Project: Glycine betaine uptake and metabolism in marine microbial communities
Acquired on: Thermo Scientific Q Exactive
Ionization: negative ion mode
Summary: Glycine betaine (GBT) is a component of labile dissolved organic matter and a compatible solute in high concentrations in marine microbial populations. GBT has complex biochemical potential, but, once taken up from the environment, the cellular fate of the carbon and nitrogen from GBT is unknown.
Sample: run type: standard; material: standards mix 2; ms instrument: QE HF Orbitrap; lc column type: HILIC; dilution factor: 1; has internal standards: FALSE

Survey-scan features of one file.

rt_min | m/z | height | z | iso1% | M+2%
7.50 | 61.0005 | 1.3e6 | - | - | -
7.51 | 337.9064 | 1.0e6 | - | - | -
7.67 | 107.0352 | 1.0e6 | - | - | -
7.68 | 106.0400 | 3.4e6 | - | - | -
7.68 | 60.9835 | 1.0e6 | - | - | -
7.77 | 60.9828 | 1.1e6 | - | - | -
7.89 | 137.0347 | 1.8e6 | 1 | 10 | -
7.91 | 93.0447 | 1.2e6 | - | - | -
7.97 | 169.8333 | 1.0e6 | - | - | -
8.01 | 267.0738 | 8.0e6 | - | - | -
8.10 | 303.0505 | 2.9e6 | - | - | -
8.10 | 89.0233 | 1.2e6 | - | - | -
8.10 | 305.0475 | 1.1e6 | - | - | -
8.10 | 136.8907 | 1.0e6 | - | - | -
8.12 | 292.1042 | 4.1e6 | 1 | 12 | -
8.12 | 134.8937 | 3.2e6 | - | - | -
8.12 | 132.8669 | 1.0e6 | - | - | -
8.19 | 60.9831 | 1.0e6 | - | - | -
8.35 | 106.0400 | 3.7e6 | 1 | 4 | -
8.44 | 128.8912 | 1.3e6 | - | - | -
8.54 | 242.0783 | 1.2e6 | 1 | 11 | -
8.57 | 92.9269 | 1.4e6 | - | - | -
8.58 | 155.0012 | 7.7e6 | 1 | 4 | -
8.58 | 138.0221 | 6.7e6 | - | - | -
8.58 | 278.0552 | 3.6e6 | 1 | 11 | 34
8.60 | 61.9871 | 1.4e6 | - | - | -
8.61 | 137.0347 | 2.7e6 | 1 | 8 | -
8.61 | 93.0447 | 1.8e6 | 1 | 5 | -
8.69 | 94.9239 | 1.0e6 | - | - | -
8.71 | 150.0413 | 1.8e6 | 1 | 6 | -
8.74 | 61.9871 | 1.4e6 | - | - | -
8.80 | 197.8075 | 1.4e6 | - | - | -
8.80 | 61.9871 | 1.3e6 | - | - | -
8.80 | 195.8105 | 1.1e6 | - | - | -
8.86 | 233.1030 | 1.4e6 | 1 | 10 | -
9.00 | 96.9686 | 8.0e6 | 1 | 1 | 41
9.01 | 61.9871 | 1.8e6 | - | - | -
9.07 | 70.9448 | 1.2e6 | - | - | -
9.09 | 94.9239 | 1.0e6 | - | - | -
9.15 | 194.0585 | 1.7e6 | 1 | 8 | 37
9.15 | 146.0814 | 1.7e6 | 1 | 6 | -
9.15 | 92.9269 | 1.7e6 | - | - | -
9.15 | 94.9239 | 1.0e6 | - | - | -
9.16 | 230.1033 | 2.5e6 | 1 | 13 | -
9.16 | 130.8882 | 2.4e6 | 1 | 9 | 37
9.16 | 128.8911 | 1.9e6 | 1 | 13 | -
9.16 | 186.1130 | 1.7e6 | 1 | 10 | -
9.16 | 167.0125 | 1.5e6 | - | - | -
9.16 | 142.0864 | 1.2e6 | 1 | 9 | -
9.18 | 154.0171 | 2.1e6 | 1 | 4 | -
9.18 | 244.0827 | 1.2e6 | 1 | 14 | -
9.18 | 266.0803 | 1.1e6 | 1 | 11 | 40
9.22 | 256.0595 | 1.1e7 | 1 | 9 | 35
9.24 | 170.8326 | 1.0e6 | - | - | -
9.27 | 60.9830 | 1.0e6 | - | - | -
9.28 | 60.9667 | 1.9e6 | - | - | -
9.28 | 61.0164 | 1.0e6 | - | - | -
9.31 | 61.9871 | 1.9e6 | - | - | -
9.31 | 61.0004 | 1.4e6 | - | - | -
9.42 | 60.9829 | 1.1e6 | - | - | -
9.44 | 282.0846 | 5.8e6 | 1 | 11 | -
9.44 | 135.0289 | 2.2e6 | - | - | -
9.47 | 60.9830 | 1.1e6 | - | - | -
9.53 | 219.0872 | 3.1e6 | 1 | 11 | -
9.55 | 106.0399 | 4.6e6 | - | - | -
9.59 | 60.9829 | 1.3e6 | - | - | -
9.63 | 60.9879 | 6.4e6 | - | - | -
9.67 | 60.9667 | 1.3e6 | - | - | -
9.69 | 115.0026 | 2.9e6 | - | - | -
9.72 | 139.9598 | 1.1e6 | - | - | -
9.73 | 60.9828 | 1.3e6 | - | - | -
9.73 | 145.0511 | 1.2e6 | - | - | -
9.75 | 60.0079 | 2.0e6 | - | - | -
9.79 | 106.0400 | 8.5e6 | - | - | -
9.79 | 107.0352 | 2.2e6 | - | - | -
9.79 | 83.0239 | 2.0e6 | - | - | -
9.79 | 132.0557 | 1.5e6 | - | - | -
9.79 | 109.0397 | 1.5e6 | - | - | -
9.79 | 91.0290 | 1.1e6 | - | - | -
9.79 | 145.0511 | 1.1e6 | - | - | -
9.82 | 391.5717 | 1.6e6 | 2 | 36 | -
9.84 | 784.1507 | 2.0e6 | 1 | 35 | 12
9.89 | 61.0005 | 1.3e6 | - | - | -
9.90 | 117.0182 | 6.6e6 | - | - | -
9.91 | 103.0389 | 2.0e7 | 1 | 4 | -
9.91 | 203.0557 | 4.5e6 | 1 | 9 | -
9.91 | 85.0283 | 1.6e6 | - | - | -
9.93 | 245.0432 | 2.4e6 | - | - | -
9.98 | 60.9830 | 1.4e6 | - | - | -
9.98 | 455.0978 | 1.1e6 | - | - | -
10.00 | 344.0404 | 6.7e6 | 1 | 11 | 2
10.02 | 124.0063 | 1.5e7 | 1 | 2 | 5
10.02 | 60.9667 | 1.0e6 | - | - | -
10.05 | 141.0660 | 1.2e7 | 1 | 7 | -
10.08 | 106.0399 | 4.6e6 | - | - | -
10.08 | 107.0352 | 1.4e6 | - | - | -
10.08 | 60.9832 | 1.2e6 | - | - | -
10.18 | 548.1772 | 1.5e6 | 1 | 22 | 8
10.20 | 61.0004 | 1.3e6 | - | - | -
10.23 | 61.0012 | 1.2e6 | - | - | -
